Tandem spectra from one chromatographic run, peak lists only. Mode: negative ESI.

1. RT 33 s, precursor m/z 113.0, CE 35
mz_values: [69.0,113.0,70.0]
intensity_values: [1.00,0.06,0.01]

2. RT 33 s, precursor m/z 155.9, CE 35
mz_values: [155.9,58.0,156.1,59.0]
intensity_values: [1.00,0.80,0.01,0.01]

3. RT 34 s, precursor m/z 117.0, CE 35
mz_values: [73.0,117.0,116.9,99.0,59.0,116.9,99.9,74.0,117.1,87.7]
intensity_values: [1.00,0.22,0.20,0.09,0.06,0.04,0.04,0.03,0.02,0.02]

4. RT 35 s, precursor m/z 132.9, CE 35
mz_values: [132.9]
intensity_values: [1.00]

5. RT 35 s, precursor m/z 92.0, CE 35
mz_values: [91.9,61.7,87.7,55.0,67.1,89.1,70.6,70.7,67.1,59.0,55.7,55.0,62.8,55.4,54.9]
intensity_values: [1.00,0.77,0.75,0.75,0.70,0.65,0.64,0.63,0.63,0.62,0.59,0.56,0.55,0.54,0.53]

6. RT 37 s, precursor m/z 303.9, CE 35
mz_values: [131.0,159.0,103.0,145.9,102.0,189.9,115.0,247.9,102.9,259.9,203.9,87.0,159.8,87.7,62.0,87.7,140.2,248.3,87.7,231.2,125.9,239.7]
intensity_values: [1.00,0.73,0.22,0.21,0.15,0.07,0.07,0.06,0.06,0.04,0.03,0.03,0.03,0.02,0.02,0.02,0.01,0.01,0.01,0.01,0.01,0.01]

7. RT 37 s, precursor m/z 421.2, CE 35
mz_values: [81.0,421.2,91.9]
intensity_values: [1.00,0.16,0.01]

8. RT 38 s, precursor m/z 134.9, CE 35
mz_values: [134.9,62.0]
intensity_values: [1.00,0.01]

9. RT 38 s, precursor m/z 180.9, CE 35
mz_values: [180.9,58.0,116.9,180.8,114.9,60.0,136.9,137.9,136.9,80.9,83.0,92.9,117.9,113.0,180.9,59.0]
intensity_values: [1.00,0.66,0.56,0.14,0.11,0.06,0.04,0.04,0.03,0.02,0.02,0.02,0.01,0.01,0.01,0.01]

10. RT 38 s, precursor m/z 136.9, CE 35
mz_values: [136.9,93.0,137.0]
intensity_values: [1.00,0.03,0.01]

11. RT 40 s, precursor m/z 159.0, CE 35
mz_values: [131.0,103.0,58.0,132.0,69.0,113.0,104.0,60.0,87.0,159.0,115.0,97.1,59.0,71.0,59.0,115.1,159.1,88.0]
intensity_values: [1.00,0.63,0.31,0.14,0.11,0.09,0.08,0.08,0.08,0.04,0.04,0.02,0.02,0.02,0.01,0.01,0.01,0.01]

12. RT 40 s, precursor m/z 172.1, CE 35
mz_values: [172.1,156.1,157.1,131.1,170.1]
intensity_values: [1.00,0.62,0.07,0.02,0.01]

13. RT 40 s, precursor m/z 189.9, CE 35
mz_values: [102.0,102.9,145.9,102.9,143.9,103.9,146.9,87.9,117.9,118.9,161.9,62.0,123.9,125.9,146.9,104.9,89.0,105.9,189.9,119.9,123.9]
intensity_values: [1.00,0.88,0.64,0.26,0.16,0.14,0.14,0.11,0.10,0.07,0.06,0.04,0.02,0.02,0.02,0.02,0.02,0.01,0.01,0.01,0.01]

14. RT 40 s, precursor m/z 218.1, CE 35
mz_values: [172.1,156.1,173.1]
intensity_values: [1.00,0.16,0.06]

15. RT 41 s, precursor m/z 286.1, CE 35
mz_values: [113.0,69.0]
intensity_values: [1.00,0.78]

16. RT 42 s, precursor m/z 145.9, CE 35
mz_values: [102.9,58.0,102.0,87.9,102.9,102.9,103.9,123.9,145.9,62.0,117.9,119.9,118.9,105.9,90.9,101.1,102.1,102.0,89.9,83.0,84.1,101.0]
intensity_values: [1.00,0.65,0.41,0.22,0.13,0.12,0.09,0.09,0.06,0.06,0.05,0.04,0.04,0.04,0.03,0.03,0.03,0.03,0.03,0.03,0.02,0.02]

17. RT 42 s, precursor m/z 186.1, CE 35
mz_values: [186.1,113.0,156.1,66.0,69.0,62.0,142.9,102.9,125.1,139.9,139.9,140.9,157.9,157.1,155.9,122.9,99.0,157.9,58.0,114.9,128.9,169.1]
intensity_values: [1.00,0.36,0.32,0.30,0.23,0.21,0.15,0.15,0.12,0.11,0.07,0.04,0.03,0.03,0.02,0.02,0.02,0.02,0.02,0.01,0.01,0.01]

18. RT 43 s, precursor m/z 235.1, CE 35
mz_values: [62.0,134.9,136.9,103.9,125.9,132.9,87.9,234.8,146.9,127.9,191.8,102.9,123.9,172.1,104.9,146.9,119.9,130.9]
intensity_values: [1.00,0.34,0.16,0.14,0.08,0.07,0.07,0.06,0.04,0.04,0.04,0.02,0.02,0.02,0.01,0.01,0.01,0.01]

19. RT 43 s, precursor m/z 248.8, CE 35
mz_values: [148.9,146.9,248.8,58.0,62.0,150.9,157.9,249.0,159.9,125.9,60.0,127.9,249.0,113.0]
intensity_values: [1.00,0.41,0.25,0.13,0.06,0.06,0.05,0.04,0.03,0.02,0.02,0.01,0.01,0.01]

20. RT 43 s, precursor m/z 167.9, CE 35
mz_values: [123.9,58.0,132.9,69.0,66.0,62.0,60.0,122.9,167.8,100.9,139.9,167.9,124.9,87.7,168.0,124.9,160.3,55.0,153.0,57.2,69.7,110.3]
intensity_values: [1.00,0.56,0.29,0.23,0.13,0.07,0.05,0.05,0.04,0.03,0.03,0.03,0.02,0.02,0.02,0.02,0.02,0.02,0.01,0.01,0.01,0.01]

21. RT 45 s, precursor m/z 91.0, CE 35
mz_values: [87.7,87.7,87.7,62.0,63.1,54.1]
intensity_values: [1.00,0.63,0.42,0.38,0.37,0.32]

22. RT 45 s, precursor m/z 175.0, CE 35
mz_values: [147.0,62.0,119.0,148.0,175.0,103.9,129.1,148.0,95.9,139.9,158.1,161.9,87.7,113.0,134.0,175.1,120.0,175.0,130.9]
intensity_values: [1.00,0.51,0.34,0.10,0.07,0.04,0.03,0.03,0.02,0.02,0.02,0.02,0.01,0.01,0.01,0.01,0.01,0.01,0.01]

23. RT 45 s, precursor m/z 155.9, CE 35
mz_values: [155.9,58.0,156.1,59.0]
intensity_values: [1.00,0.79,0.01,0.01]

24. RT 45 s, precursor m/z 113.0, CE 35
mz_values: [69.0,113.0,70.0]
intensity_values: [1.00,0.06,0.01]

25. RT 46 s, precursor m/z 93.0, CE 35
mz_values: [66.0,92.9,93.0,87.7,87.7,67.0,93.0,57.4,81.2,80.0,51.4,62.1,70.5,68.3]
intensity_values: [1.00,0.58,0.27,0.24,0.23,0.18,0.16,0.16,0.15,0.13,0.13,0.13,0.12,0.12]

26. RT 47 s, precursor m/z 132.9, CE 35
mz_values: [132.9]
intensity_values: [1.00]

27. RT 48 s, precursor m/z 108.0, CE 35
mz_values: [62.0,95.9,94.9,62.9,96.9,64.9,107.9]
intensity_values: [1.00,0.10,0.07,0.02,0.02,0.01,0.01]

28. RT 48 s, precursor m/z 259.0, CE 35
mz_values: [221.8,155.0,159.9,223.8,146.9,157.9,175.0,102.9,195.0,189.0,58.0,222.8,148.9,169.0,103.9,190.9,158.8,63.0,69.0,259.0,87.7,91.9]
intensity_values: [1.00,0.71,0.69,0.50,0.48,0.44,0.38,0.36,0.36,0.26,0.25,0.23,0.22,0.21,0.11,0.09,0.07,0.07,0.07,0.07,0.06,0.06]

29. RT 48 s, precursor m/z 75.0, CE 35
mz_values: [75.0,73.0,65.5,73.1,71.3,50.1,64.9]
intensity_values: [1.00,0.05,0.02,0.02,0.02,0.01,0.01]

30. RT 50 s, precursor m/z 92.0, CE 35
mz_values: [66.0,87.7,92.0,87.7,65.0,71.1,68.1,69.0,60.5,60.4]
intensity_values: [1.00,0.45,0.34,0.33,0.26,0.22,0.22,0.21,0.20,0.19]

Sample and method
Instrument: Thermo Q Exactive Orbitrap
Study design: Retinal metabolite changes in transgenic Xenopus laevis after optic nerve crush injury, compared with sham surgery and uninjured contralateral controls. Retinas were sampled 12 and 27 days after injury, with pooled retinas per sample.
Sample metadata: run type: blank
Data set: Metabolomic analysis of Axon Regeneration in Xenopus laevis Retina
